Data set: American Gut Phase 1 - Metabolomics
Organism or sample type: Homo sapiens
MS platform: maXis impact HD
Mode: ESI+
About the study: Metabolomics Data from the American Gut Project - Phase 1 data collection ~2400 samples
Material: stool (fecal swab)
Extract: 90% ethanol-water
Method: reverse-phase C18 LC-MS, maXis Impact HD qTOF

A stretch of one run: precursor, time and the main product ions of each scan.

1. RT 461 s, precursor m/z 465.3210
peak 81.068 / 12
peak 144.079 / 14
peak 147.118 / 10
peak 151.145 / 10
peak 161.109 / 9
peak 179.179 / 9
peak 218.202 / 9
peak 223.081 / 10
peak 227.196 / 18
peak 237.110 / 9
peak 263.900 / 10
peak 283.802 / 10
peak 405.295 / 17
peak 465.317 / 100

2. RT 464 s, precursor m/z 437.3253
peak 81.067 / 3
peak 95.086 / 2
peak 97.063 / 2
peak 98.985 / 26
peak 116.991 / 2
peak 133.088 / 2
peak 143.145 / 2
peak 191.186 / 2
peak 199.129 / 2
peak 206.188 / 2
peak 235.244 / 2
peak 322.309 / 1
peak 355.281 / 2
peak 437.324 / 100

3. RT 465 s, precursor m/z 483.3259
peak 109.102 / 5
peak 163.115 / 4
peak 163.151 / 7
peak 227.196 / 5
peak 229.031 / 5
peak 303.317 / 6
peak 359.199 / 5
peak 367.204 / 6
peak 367.282 / 4
peak 388.040 / 5
peak 438.789 / 5
peak 481.266 / 12
peak 481.352 / 100
peak 483.326 / 44

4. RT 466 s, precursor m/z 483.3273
peak 85.102 / 3
peak 86.059 / 4
peak 119.089 / 5
peak 131.063 / 3
peak 154.049 / 4
peak 154.125 / 5
peak 255.107 / 3
peak 307.242 / 4
peak 393.250 / 4
peak 477.265 / 4
peak 480.347 / 6
peak 481.272 / 5
peak 481.350 / 100
peak 483.333 / 40

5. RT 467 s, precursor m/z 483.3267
peak 118.097 / 4
peak 124.122 / 5
peak 160.109 / 5
peak 235.183 / 4
peak 251.186 / 4
peak 308.772 / 4
peak 361.198 / 4
peak 379.321 / 3
peak 441.211 / 3
peak 480.535 / 6
peak 481.257 / 6
peak 481.349 / 100
peak 481.470 / 5
peak 483.331 / 39

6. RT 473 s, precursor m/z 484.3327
peak 85.105 / 6
peak 89.060 / 8
peak 133.084 / 16
peak 185.144 / 5
peak 267.270 / 4
peak 276.144 / 5
peak 311.295 / 100
peak 312.300 / 23
peak 313.301 / 8
peak 321.744 / 6
peak 340.197 / 5
peak 477.800 / 6
peak 481.299 / 9
peak 481.345 / 5

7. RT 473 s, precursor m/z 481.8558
peak 81.069 / 5
peak 83.009 / 6
peak 83.086 / 5
peak 89.059 / 14
peak 140.077 / 7
peak 166.098 / 6
peak 188.107 / 5
peak 253.152 / 7
peak 311.294 / 100
peak 312.300 / 28
peak 313.299 / 5
peak 338.274 / 6
peak 479.235 / 6
peak 480.299 / 12

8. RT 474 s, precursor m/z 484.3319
peak 81.072 / 4
peak 83.085 / 4
peak 89.061 / 6
peak 109.101 / 6
peak 115.110 / 5
peak 117.089 / 4
peak 133.088 / 5
peak 166.088 / 6
peak 210.117 / 4
peak 267.268 / 8
peak 311.295 / 100
peak 312.298 / 21
peak 481.252 / 5
peak 481.346 / 5

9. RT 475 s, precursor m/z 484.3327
peak 81.035 / 5
peak 89.062 / 8
peak 95.086 / 8
peak 97.101 / 4
peak 109.099 / 8
peak 133.083 / 14
peak 144.079 / 4
peak 177.113 / 8
peak 188.103 / 5
peak 199.129 / 4
peak 267.270 / 6
peak 311.295 / 100
peak 312.302 / 14
peak 481.348 / 5

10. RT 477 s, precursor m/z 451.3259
peak 89.060 / 33
peak 111.120 / 10
peak 132.838 / 5
peak 133.084 / 13
peak 152.058 / 6
peak 155.102 / 9
peak 177.108 / 13
peak 221.140 / 20
peak 227.196 / 7
peak 267.261 / 7
peak 311.294 / 100
peak 312.297 / 25
peak 347.186 / 7
peak 397.218 / 6

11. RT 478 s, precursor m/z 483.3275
peak 127.114 / 3
peak 133.084 / 9
peak 229.041 / 3
peak 231.163 / 4
peak 232.200 / 4
peak 239.110 / 3
peak 244.039 / 5
peak 312.231 / 4
peak 332.105 / 3
peak 431.266 / 4
peak 441.267 / 3
peak 463.394 / 4
peak 481.353 / 3
peak 483.334 / 100

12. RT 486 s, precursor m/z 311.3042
peak 85.102 / 82
peak 95.014 / 45
peak 95.081 / 50
peak 97.099 / 91
peak 111.114 / 100
peak 123.120 / 52
peak 129.091 / 70
peak 149.128 / 46
peak 237.117 / 71
peak 253.137 / 45
peak 257.230 / 55
peak 270.274 / 73
peak 272.759 / 52
peak 309.318 / 86

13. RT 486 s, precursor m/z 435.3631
peak 85.099 / 10
peak 98.983 / 100
peak 123.114 / 7
peak 169.192 / 7
peak 175.150 / 7
peak 196.917 / 8
peak 197.008 / 7
peak 198.017 / 7
peak 229.004 / 11
peak 267.169 / 13
peak 283.268 / 11
peak 317.325 / 8
peak 433.267 / 6
peak 433.297 / 14

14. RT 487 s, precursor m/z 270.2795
peak 95.083 / 1
peak 111.119 / 2
peak 254.142 / 2
peak 265.935 / 3
peak 270.281 / 100

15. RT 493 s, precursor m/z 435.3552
peak 85.104 / 8
peak 98.983 / 100
peak 116.995 / 12
peak 135.115 / 6
peak 151.103 / 6
peak 182.999 / 7
peak 231.235 / 6
peak 232.054 / 7
peak 283.254 / 7
peak 311.293 / 54
peak 311.352 / 5
peak 312.299 / 15
peak 317.322 / 7
peak 336.199 / 5

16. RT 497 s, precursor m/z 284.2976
peak 148.075 / 5
peak 175.066 / 7
peak 195.179 / 5
peak 199.046 / 7
peak 241.275 / 9
peak 259.872 / 8
peak 265.266 / 7
peak 268.113 / 8
peak 269.056 / 7
peak 282.288 / 7
peak 284.296 / 100

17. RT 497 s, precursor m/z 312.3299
peak 99.115 / 7
peak 151.145 / 10
peak 183.172 / 6
peak 244.217 / 7
peak 270.288 / 7
peak 275.264 / 6
peak 293.216 / 5
peak 310.246 / 8
peak 310.296 / 7
peak 312.327 / 100

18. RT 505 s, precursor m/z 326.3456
peak 131.047 / 6
peak 131.063 / 7
peak 131.083 / 7
peak 140.124 / 5
peak 141.094 / 6
peak 171.115 / 7
peak 173.142 / 8
peak 246.954 / 5
peak 258.233 / 5
peak 270.246 / 11
peak 280.116 / 5
peak 284.248 / 6
peak 284.296 / 100
peak 285.293 / 25

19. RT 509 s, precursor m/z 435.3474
peak 80.973 / 4
peak 83.083 / 4
peak 98.984 / 100
peak 116.999 / 4
peak 157.134 / 6
peak 168.072 / 3
peak 180.986 / 3
peak 243.213 / 4
peak 267.173 / 11
peak 284.205 / 3
peak 297.097 / 3
peak 310.321 / 7
peak 353.183 / 5
peak 433.303 / 5

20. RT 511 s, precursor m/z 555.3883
peak 86.061 / 3
peak 117.088 / 3
peak 133.086 / 3
peak 144.104 / 2
peak 156.083 / 2
peak 175.138 / 2
peak 185.134 / 2
peak 227.197 / 2
peak 311.292 / 3
peak 465.349 / 2
peak 493.179 / 2
peak 535.448 / 3
peak 553.488 / 2
peak 555.385 / 100

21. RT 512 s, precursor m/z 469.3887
peak 99.116 / 2
peak 145.064 / 3
peak 179.187 / 2
peak 211.158 / 2
peak 303.123 / 2
peak 347.220 / 3
peak 389.361 / 2
peak 423.344 / 2
peak 426.179 / 2
peak 466.526 / 3
peak 466.554 / 2
peak 467.257 / 2
peak 467.329 / 23
peak 469.387 / 100

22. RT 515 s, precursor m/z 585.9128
peak 81.069 / 18
peak 86.059 / 13
peak 115.110 / 11
peak 117.091 / 28
peak 121.104 / 9
peak 127.116 / 10
peak 227.199 / 100
peak 228.204 / 16
peak 475.986 / 9
peak 525.403 / 11
peak 526.416 / 10
peak 582.394 / 11
peak 583.397 / 26
peak 585.907 / 18

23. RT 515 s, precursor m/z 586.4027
peak 86.060 / 13
peak 117.090 / 28
peak 177.155 / 22
peak 183.171 / 15
peak 199.167 / 13
peak 227.202 / 100
peak 228.201 / 37
peak 233.179 / 16
peak 291.726 / 14
peak 323.219 / 15
peak 465.407 / 20
peak 466.403 / 15
peak 558.021 / 15
peak 583.420 / 30

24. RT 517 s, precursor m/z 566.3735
peak 105.067 / 8
peak 199.172 / 15
peak 227.201 / 100
peak 228.141 / 7
peak 228.203 / 22
peak 281.306 / 8
peak 282.279 / 29
peak 283.274 / 9
peak 309.276 / 21
peak 310.312 / 7
peak 311.322 / 12
peak 327.342 / 12
peak 563.876 / 12
peak 566.374 / 75

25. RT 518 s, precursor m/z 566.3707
peak 107.068 / 9
peak 133.102 / 7
peak 175.133 / 11
peak 227.201 / 31
peak 255.233 / 10
peak 282.282 / 21
peak 283.257 / 16
peak 299.312 / 12
peak 309.284 / 13
peak 310.270 / 8
peak 310.318 / 30
peak 313.321 / 10
peak 563.345 / 13
peak 566.371 / 100

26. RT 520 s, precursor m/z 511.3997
peak 135.115 / 4
peak 139.148 / 4
peak 167.142 / 4
peak 191.105 / 4
peak 227.208 / 9
peak 256.262 / 4
peak 282.278 / 5
peak 331.333 / 5
peak 349.268 / 4
peak 368.298 / 4
peak 508.532 / 8
peak 509.380 / 4
peak 509.544 / 7
peak 511.400 / 100

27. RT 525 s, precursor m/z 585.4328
peak 107.086 / 11
peak 115.112 / 17
peak 131.041 / 11
peak 173.157 / 12
peak 186.124 / 13
peak 191.127 / 10
peak 230.156 / 14
peak 283.259 / 16
peak 286.882 / 11
peak 323.063 / 12
peak 345.351 / 22
peak 421.297 / 10
peak 499.373 / 15
peak 585.433 / 100

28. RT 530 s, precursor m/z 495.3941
peak 83.085 / 8
peak 98.983 / 100
peak 99.080 / 7
peak 141.166 / 10
peak 163.111 / 8
peak 267.178 / 25
peak 382.335 / 13
peak 435.363 / 40
peak 436.374 / 9
peak 439.195 / 7
peak 447.413 / 6
peak 457.327 / 8
peak 492.538 / 7
peak 493.228 / 8

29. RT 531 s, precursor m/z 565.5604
peak 175.135 / 15
peak 227.198 / 24
peak 281.295 / 23
peak 282.279 / 100
peak 283.281 / 22
peak 299.300 / 19
peak 309.332 / 35
peak 310.176 / 13
peak 310.311 / 94
peak 311.318 / 34
peak 327.336 / 28
peak 562.335 / 15
peak 563.370 / 12
peak 565.565 / 77

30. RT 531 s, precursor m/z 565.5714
peak 227.201 / 16
peak 233.174 / 19
peak 281.294 / 17
peak 282.279 / 59
peak 283.279 / 18
peak 299.305 / 20
peak 309.330 / 11
peak 310.309 / 100
peak 311.315 / 24
peak 327.340 / 11
peak 328.335 / 13
peak 339.223 / 12
peak 563.412 / 12
peak 565.574 / 98

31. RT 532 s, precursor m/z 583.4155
peak 171.142 / 10
peak 175.094 / 8
peak 264.265 / 9
peak 279.160 / 10
peak 330.193 / 10
peak 341.263 / 9
peak 349.968 / 10
peak 447.253 / 11
peak 461.429 / 10
peak 478.346 / 11
peak 523.451 / 11
peak 580.506 / 12
peak 581.257 / 19
peak 583.422 / 100

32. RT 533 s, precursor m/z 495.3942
peak 87.045 / 16
peak 98.984 / 100
peak 136.066 / 10
peak 267.172 / 23
peak 282.273 / 8
peak 363.234 / 8
peak 435.336 / 19
peak 435.373 / 18
peak 436.365 / 12
peak 457.335 / 11
peak 458.343 / 7
peak 493.227 / 10
peak 493.446 / 7
peak 495.399 / 12

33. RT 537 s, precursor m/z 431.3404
peak 98.984 / 100
peak 116.993 / 5
peak 151.078 / 5
peak 165.051 / 4
peak 165.091 / 13
peak 167.070 / 8
peak 191.111 / 4
peak 203.105 / 6
peak 233.159 / 4
peak 267.165 / 10
peak 357.867 / 5
peak 429.287 / 10
peak 429.314 / 10
peak 429.360 / 4

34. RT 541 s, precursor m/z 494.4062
peak 80.972 / 7
peak 83.082 / 6
peak 95.083 / 7
peak 98.983 / 100
peak 116.991 / 7
peak 161.085 / 9
peak 194.118 / 6
peak 267.175 / 11
peak 268.172 / 6
peak 435.363 / 13
peak 436.361 / 6
peak 453.341 / 7
peak 492.378 / 9
peak 492.490 / 7

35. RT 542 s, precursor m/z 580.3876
peak 81.027 / 17
peak 99.080 / 16
peak 115.100 / 12
peak 117.092 / 23
peak 175.130 / 26
peak 227.203 / 20
peak 265.185 / 13
peak 282.283 / 31
peak 291.218 / 18
peak 299.296 / 13
peak 311.297 / 13
peak 331.231 / 13
peak 578.410 / 14
peak 580.391 / 100

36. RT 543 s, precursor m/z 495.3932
peak 85.105 / 6
peak 98.984 / 100
peak 111.078 / 6
peak 116.995 / 12
peak 137.135 / 5
peak 157.119 / 9
peak 217.085 / 6
peak 267.172 / 27
peak 283.176 / 5
peak 327.314 / 5
peak 435.363 / 15
peak 457.331 / 15
peak 479.474 / 5
peak 493.384 / 5

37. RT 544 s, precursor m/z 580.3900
peak 117.081 / 10
peak 175.135 / 14
peak 233.172 / 9
peak 243.290 / 9
peak 255.237 / 16
peak 267.169 / 12
peak 284.275 / 9
peak 298.730 / 9
peak 310.290 / 9
peak 324.288 / 11
peak 337.239 / 10
peak 577.372 / 10
peak 577.905 / 10
peak 580.391 / 100

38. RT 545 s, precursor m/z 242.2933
peak 85.103 / 100

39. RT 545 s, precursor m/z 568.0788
peak 175.133 / 9
peak 281.294 / 20
peak 282.280 / 100
peak 283.283 / 19
peak 299.306 / 24
peak 300.309 / 4
peak 309.326 / 18
peak 310.311 / 91
peak 311.314 / 29
peak 312.323 / 5
peak 327.338 / 17
peak 328.340 / 5
peak 565.568 / 88
peak 566.572 / 37

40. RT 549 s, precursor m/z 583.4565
peak 87.045 / 9
peak 175.134 / 10
peak 222.132 / 4
peak 267.265 / 6
peak 298.330 / 5
peak 302.207 / 5
peak 310.313 / 5
peak 315.172 / 4
peak 579.357 / 4
peak 580.886 / 6
peak 581.266 / 5
peak 581.309 / 9
peak 581.440 / 79
peak 583.460 / 100

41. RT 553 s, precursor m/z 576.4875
peak 97.100 / 4
peak 199.169 / 9
peak 227.201 / 100
peak 228.203 / 21
peak 229.212 / 7
peak 255.231 / 8
peak 257.200 / 5
peak 257.304 / 5
peak 283.259 / 5
peak 368.363 / 4
peak 429.365 / 4
peak 527.362 / 6
peak 560.462 / 8
peak 576.490 / 5

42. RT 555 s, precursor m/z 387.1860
peak 176.169 / 46
peak 207.034 / 52
peak 227.200 / 52
peak 283.143 / 59
peak 335.654 / 100
peak 341.148 / 41
peak 341.181 / 48
peak 342.192 / 39
peak 349.295 / 83
peak 367.369 / 43
peak 385.196 / 100
peak 385.249 / 48
peak 385.304 / 80
peak 385.354 / 96

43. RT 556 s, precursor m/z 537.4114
peak 87.045 / 31
peak 102.129 / 8
peak 108.082 / 6
peak 156.138 / 8
peak 203.124 / 6
peak 228.210 / 7
peak 281.302 / 15
peak 282.277 / 57
peak 283.285 / 28
peak 299.308 / 16
peak 479.323 / 10
peak 509.408 / 7
peak 534.451 / 7
peak 537.416 / 100

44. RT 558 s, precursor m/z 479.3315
peak 87.043 / 8
peak 98.984 / 100
peak 116.995 / 11
peak 253.043 / 7
peak 267.142 / 6
peak 267.174 / 9
peak 283.267 / 10
peak 404.303 / 5
peak 420.239 / 6
peak 421.217 / 5
peak 431.353 / 6
peak 435.362 / 24
peak 437.372 / 6
peak 477.465 / 6

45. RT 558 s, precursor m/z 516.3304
peak 98.987 / 38
peak 107.967 / 49
peak 135.104 / 51
peak 176.961 / 56
peak 227.206 / 80
peak 237.148 / 47
peak 284.261 / 38
peak 363.376 / 42
peak 422.298 / 49
peak 427.271 / 100
peak 501.446 / 45
peak 513.512 / 42
peak 514.550 / 44

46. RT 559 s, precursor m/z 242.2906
peak 85.100 / 100
peak 99.115 / 49
peak 119.086 / 57
peak 200.071 / 53

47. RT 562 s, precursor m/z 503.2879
peak 159.107 / 10
peak 177.112 / 8
peak 325.230 / 6
peak 399.237 / 6
peak 429.302 / 5
peak 457.274 / 14
peak 500.493 / 6
peak 501.292 / 10
peak 501.335 / 21
peak 503.286 / 100

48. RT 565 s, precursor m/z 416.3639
peak 119.084 / 25
peak 123.085 / 7
peak 132.087 / 9
peak 150.064 / 11
peak 151.073 / 81
peak 152.075 / 8
peak 158.079 / 7
peak 161.100 / 8
peak 165.097 / 18
peak 177.092 / 19
peak 191.107 / 20
peak 206.122 / 10
peak 217.152 / 8
peak 416.365 / 100

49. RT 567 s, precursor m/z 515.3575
peak 155.102 / 10
peak 181.943 / 8
peak 216.163 / 8
peak 243.248 / 8
peak 256.260 / 8
peak 257.262 / 19
peak 313.301 / 11
peak 455.286 / 16
peak 469.350 / 10
peak 495.384 / 8
peak 512.497 / 21
peak 513.367 / 9
peak 513.453 / 9
peak 515.355 / 100

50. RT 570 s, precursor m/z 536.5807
peak 105.065 / 8
peak 223.053 / 7
peak 256.236 / 8
peak 264.259 / 10
peak 281.295 / 7
peak 282.282 / 100
peak 283.253 / 7
peak 284.292 / 50
peak 300.291 / 10
peak 371.108 / 7
peak 480.340 / 11
peak 521.975 / 9
peak 533.381 / 8
peak 536.581 / 91

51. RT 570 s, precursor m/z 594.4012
peak 87.040 / 5
peak 108.084 / 7
peak 115.073 / 6
peak 121.104 / 9
peak 199.116 / 9
peak 227.192 / 9
peak 283.174 / 7
peak 311.290 / 8
peak 327.331 / 7
peak 569.852 / 6
peak 591.399 / 7
peak 591.957 / 8
peak 592.446 / 14
peak 594.407 / 100

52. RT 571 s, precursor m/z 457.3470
peak 86.105 / 6
peak 111.115 / 5
peak 112.047 / 4
peak 137.014 / 6
peak 174.066 / 5
peak 275.115 / 7
peak 296.189 / 5
peak 310.299 / 7
peak 373.187 / 5
peak 398.239 / 4
peak 416.216 / 4
peak 454.446 / 6
peak 455.344 / 5
peak 457.347 / 100

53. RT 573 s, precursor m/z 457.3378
peak 155.013 / 5
peak 289.147 / 8
peak 315.169 / 5
peak 395.188 / 6
peak 413.267 / 10
peak 416.186 / 8
peak 454.442 / 7
peak 455.300 / 12
peak 455.440 / 14
peak 457.344 / 100

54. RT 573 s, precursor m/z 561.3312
peak 124.089 / 28
peak 125.089 / 11
peak 241.108 / 10
peak 282.278 / 26
peak 309.324 / 14
peak 311.327 / 9
peak 369.226 / 10
peak 457.278 / 13
peak 469.321 / 11
peak 515.313 / 19
peak 558.415 / 11
peak 559.371 / 73
peak 559.507 / 15
peak 561.324 / 100

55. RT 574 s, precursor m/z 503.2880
peak 87.052 / 8
peak 161.081 / 8
peak 301.193 / 6
peak 304.282 / 6
peak 336.981 / 5
peak 399.240 / 5
peak 457.289 / 7
peak 481.766 / 5
peak 483.798 / 5
peak 500.367 / 19
peak 501.335 / 5
peak 503.288 / 100

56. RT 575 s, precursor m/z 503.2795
peak 98.987 / 6
peak 109.098 / 8
peak 199.140 / 9
peak 205.192 / 10
peak 284.803 / 7
peak 311.294 / 7
peak 326.137 / 8
peak 353.189 / 8
peak 457.273 / 7
peak 458.276 / 12
peak 498.339 / 7
peak 501.296 / 16
peak 501.380 / 11
peak 503.277 / 100

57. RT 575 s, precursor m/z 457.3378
peak 90.973 / 6
peak 121.103 / 9
peak 411.298 / 7
peak 453.332 / 5
peak 454.490 / 7
peak 455.346 / 5
peak 457.340 / 100

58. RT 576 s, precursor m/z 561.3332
peak 87.046 / 13
peak 98.984 / 7
peak 124.087 / 37
peak 168.082 / 7
peak 282.280 / 15
peak 299.148 / 10
peak 310.309 / 15
peak 515.313 / 15
peak 516.318 / 10
peak 517.323 / 9
peak 557.245 / 9
peak 559.303 / 8
peak 559.385 / 100
peak 561.325 / 99

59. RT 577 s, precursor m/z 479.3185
peak 87.042 / 7
peak 98.982 / 100
peak 115.079 / 7
peak 116.997 / 6
peak 124.935 / 15
peak 185.122 / 6
peak 267.176 / 20
peak 283.217 / 10
peak 283.264 / 6
peak 311.138 / 16
peak 435.361 / 14
peak 477.252 / 8
peak 477.362 / 12
peak 479.326 / 69

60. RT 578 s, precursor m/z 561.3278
peak 124.087 / 10
peak 125.085 / 5
peak 281.290 / 6
peak 282.283 / 12
peak 310.321 / 5
peak 389.205 / 5
peak 448.028 / 5
peak 515.321 / 12
peak 517.356 / 9
peak 539.343 / 6
peak 558.860 / 9
peak 559.380 / 65
peak 559.521 / 12
peak 561.327 / 100

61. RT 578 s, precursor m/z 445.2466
peak 139.074 / 9
peak 142.075 / 10
peak 341.192 / 8
peak 342.210 / 6
peak 387.194 / 6
peak 399.234 / 18
peak 400.227 / 5
peak 401.256 / 7
peak 443.201 / 8
peak 443.336 / 26
peak 445.240 / 100

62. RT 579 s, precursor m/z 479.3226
peak 87.043 / 7
peak 98.983 / 71
peak 124.936 / 6
peak 181.077 / 8
peak 191.005 / 6
peak 223.138 / 7
peak 267.146 / 5
peak 328.209 / 6
peak 431.305 / 5
peak 435.355 / 15
peak 436.371 / 5
peak 477.265 / 6
peak 479.322 / 100

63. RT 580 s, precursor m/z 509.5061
peak 101.094 / 9
peak 253.268 / 14
peak 254.246 / 44
peak 256.252 / 11
peak 271.273 / 24
peak 281.287 / 12
peak 282.273 / 27
peak 283.163 / 14
peak 299.306 / 13
peak 310.313 / 12
peak 465.377 / 13
peak 506.337 / 13
peak 506.520 / 9
peak 509.508 / 100

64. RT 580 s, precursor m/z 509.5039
peak 89.060 / 13
peak 142.028 / 17
peak 226.209 / 22
peak 243.249 / 15
peak 253.274 / 19
peak 254.247 / 98
peak 255.251 / 42
peak 271.267 / 17
peak 272.279 / 14
peak 282.280 / 100
peak 283.269 / 24
peak 299.299 / 52
peak 492.517 / 16
peak 507.337 / 17

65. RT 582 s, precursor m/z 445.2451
peak 139.074 / 56
peak 205.109 / 39
peak 342.166 / 30
peak 377.159 / 39
peak 399.231 / 41
peak 409.425 / 46
peak 427.258 / 38
peak 443.259 / 39
peak 443.301 / 100
peak 443.338 / 67

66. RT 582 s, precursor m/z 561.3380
peak 87.045 / 9
peak 124.088 / 15
peak 125.087 / 10
peak 163.075 / 8
peak 236.235 / 8
peak 282.281 / 10
peak 310.321 / 7
peak 311.319 / 9
peak 336.977 / 7
peak 457.283 / 13
peak 515.314 / 25
peak 547.351 / 7
peak 559.380 / 100
peak 559.599 / 9

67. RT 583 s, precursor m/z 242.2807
peak 85.104 / 7
peak 140.088 / 6
peak 242.283 / 100

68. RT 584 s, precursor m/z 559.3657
peak 87.050 / 52
peak 124.085 / 32
peak 203.125 / 30
peak 225.047 / 37
peak 227.199 / 65
peak 357.077 / 32
peak 411.272 / 35
peak 457.281 / 54
peak 474.276 / 28
peak 512.349 / 29
peak 515.325 / 96
peak 556.415 / 67
peak 556.545 / 30
peak 557.373 / 100

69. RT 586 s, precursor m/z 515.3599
peak 80.048 / 6
peak 229.212 / 5
peak 256.260 / 6
peak 283.273 / 5
peak 331.173 / 4
peak 345.160 / 9
peak 349.433 / 8
peak 423.687 / 5
peak 439.278 / 6
peak 457.347 / 6
peak 469.336 / 4
peak 513.517 / 12
peak 515.352 / 100

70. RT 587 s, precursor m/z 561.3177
peak 124.083 / 4
peak 198.090 / 4
peak 201.072 / 8
peak 282.274 / 5
peak 311.305 / 5
peak 383.042 / 4
peak 390.960 / 5
peak 441.812 / 6
peak 515.322 / 11
peak 516.311 / 9
peak 559.383 / 80
peak 559.448 / 7
peak 559.518 / 15
peak 561.326 / 100

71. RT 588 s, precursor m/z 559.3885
peak 87.042 / 9
peak 124.087 / 16
peak 160.001 / 7
peak 203.133 / 8
peak 226.121 / 9
peak 330.892 / 7
peak 399.248 / 7
peak 457.281 / 20
peak 469.310 / 8
peak 469.342 / 10
peak 504.446 / 7
peak 557.372 / 9
peak 557.519 / 10
peak 559.385 / 100

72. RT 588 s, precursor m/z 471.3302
peak 187.875 / 12
peak 387.699 / 9
peak 468.474 / 5
peak 469.320 / 5
peak 469.352 / 6
peak 471.330 / 100

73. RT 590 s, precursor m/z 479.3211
peak 98.985 / 36
peak 179.178 / 7
peak 268.186 / 7
peak 311.131 / 11
peak 329.150 / 6
peak 391.097 / 7
peak 399.411 / 6
peak 408.979 / 8
peak 425.833 / 8
peak 435.366 / 6
peak 436.374 / 11
peak 460.278 / 6
peak 477.413 / 9
peak 479.324 / 100

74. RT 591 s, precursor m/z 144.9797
peak 121.966 / 100
peak 122.965 / 8
peak 123.964 / 3
peak 131.965 / 15
peak 144.981 / 25

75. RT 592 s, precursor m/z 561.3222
peak 89.060 / 5
peak 124.088 / 5
peak 177.115 / 5
peak 283.160 / 7
peak 310.306 / 6
peak 321.272 / 5
peak 443.226 / 6
peak 457.265 / 5
peak 457.332 / 5
peak 515.310 / 9
peak 556.526 / 5
peak 559.378 / 64
peak 559.511 / 8
peak 561.324 / 100

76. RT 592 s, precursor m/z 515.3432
peak 211.003 / 68
peak 228.205 / 73
peak 379.104 / 98
peak 398.241 / 55
peak 468.358 / 36
peak 469.304 / 100
peak 473.038 / 48
peak 512.449 / 57
peak 512.509 / 55
peak 513.119 / 48
peak 513.332 / 68
peak 513.513 / 77

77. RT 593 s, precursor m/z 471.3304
peak 133.100 / 8
peak 171.136 / 6
peak 251.050 / 5
peak 390.249 / 5
peak 468.318 / 4
peak 469.169 / 6
peak 469.449 / 6
peak 471.330 / 100

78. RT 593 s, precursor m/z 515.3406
peak 121.011 / 55
peak 121.062 / 73
peak 133.087 / 63
peak 264.259 / 52
peak 411.234 / 85
peak 417.735 / 95
peak 455.329 / 48
peak 512.376 / 80
peak 513.352 / 100
peak 513.503 / 50

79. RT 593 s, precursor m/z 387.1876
peak 80.948 / 27
peak 119.091 / 42
peak 190.897 / 23
peak 283.158 / 20
peak 301.092 / 23
peak 341.201 / 27
peak 371.221 / 22
peak 385.086 / 26
peak 385.250 / 100

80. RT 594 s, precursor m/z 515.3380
peak 237.180 / 76
peak 249.172 / 100
peak 263.179 / 76
peak 283.272 / 82
peak 305.278 / 79
peak 411.238 / 59
peak 457.344 / 50
peak 462.896 / 71
peak 467.779 / 65
peak 473.275 / 59
peak 512.294 / 76

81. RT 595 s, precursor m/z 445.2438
peak 116.046 / 4
peak 145.062 / 5
peak 183.057 / 9
peak 299.148 / 4
peak 341.196 / 4
peak 373.259 / 3
peak 385.084 / 9
peak 399.240 / 18
peak 404.971 / 6
peak 429.375 / 4
peak 443.325 / 34
peak 445.240 / 100

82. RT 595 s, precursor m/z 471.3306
peak 199.033 / 9
peak 203.027 / 9
peak 218.934 / 7
peak 336.981 / 9
peak 386.981 / 10
peak 426.736 / 6
peak 430.400 / 6
peak 469.432 / 14
peak 471.332 / 100

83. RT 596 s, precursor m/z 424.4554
peak 118.865 / 9
peak 195.125 / 10
peak 201.198 / 7
peak 228.239 / 11
peak 327.303 / 5
peak 354.982 / 5
peak 373.958 / 10
peak 379.298 / 5
peak 407.339 / 6
peak 421.229 / 6
peak 422.225 / 8
peak 424.454 / 100

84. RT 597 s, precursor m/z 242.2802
peak 85.100 / 10
peak 129.140 / 4
peak 175.038 / 4
peak 217.089 / 5
peak 240.232 / 6
peak 242.284 / 100

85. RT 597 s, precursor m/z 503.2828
peak 133.085 / 5
peak 283.116 / 5
peak 305.296 / 6
peak 318.233 / 5
peak 325.887 / 9
peak 357.187 / 6
peak 438.729 / 5
peak 443.297 / 5
peak 457.279 / 25
peak 465.418 / 9
peak 500.341 / 5
peak 501.311 / 12
peak 501.335 / 15
peak 503.285 / 100

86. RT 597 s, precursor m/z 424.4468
peak 80.948 / 47
peak 141.167 / 43
peak 172.168 / 57
peak 193.039 / 41
peak 195.121 / 100
peak 239.139 / 43
peak 271.266 / 39
peak 288.949 / 49
peak 318.314 / 53
peak 379.310 / 76
peak 422.174 / 33
peak 422.245 / 71
peak 422.384 / 57
peak 422.482 / 98

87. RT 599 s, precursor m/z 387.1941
peak 89.057 / 9
peak 225.046 / 7
peak 283.147 / 7
peak 331.664 / 7
peak 341.195 / 14
peak 357.187 / 5
peak 385.286 / 8
peak 385.332 / 6
peak 387.199 / 100

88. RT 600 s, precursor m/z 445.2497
peak 128.070 / 53
peak 167.070 / 25
peak 311.195 / 42
peak 342.202 / 20
peak 399.236 / 32
peak 400.239 / 83
peak 443.225 / 52
peak 443.302 / 100
peak 443.393 / 22

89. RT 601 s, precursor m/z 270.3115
peak 85.098 / 100
peak 189.117 / 50
peak 253.175 / 36
peak 254.247 / 37

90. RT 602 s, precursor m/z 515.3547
peak 132.866 / 7
peak 256.266 / 7
peak 283.261 / 6
peak 315.206 / 6
peak 331.173 / 6
peak 393.052 / 7
peak 412.277 / 8
peak 468.356 / 6
peak 512.386 / 6
peak 513.332 / 5
peak 513.445 / 9
peak 515.351 / 100

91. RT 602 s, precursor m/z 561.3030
peak 124.087 / 10
peak 282.282 / 10
peak 309.301 / 11
peak 313.197 / 9
peak 357.196 / 8
peak 399.232 / 7
peak 500.986 / 7
peak 501.312 / 7
peak 515.264 / 15
peak 515.317 / 13
peak 516.358 / 7
peak 536.380 / 11
peak 559.380 / 100
peak 559.523 / 14
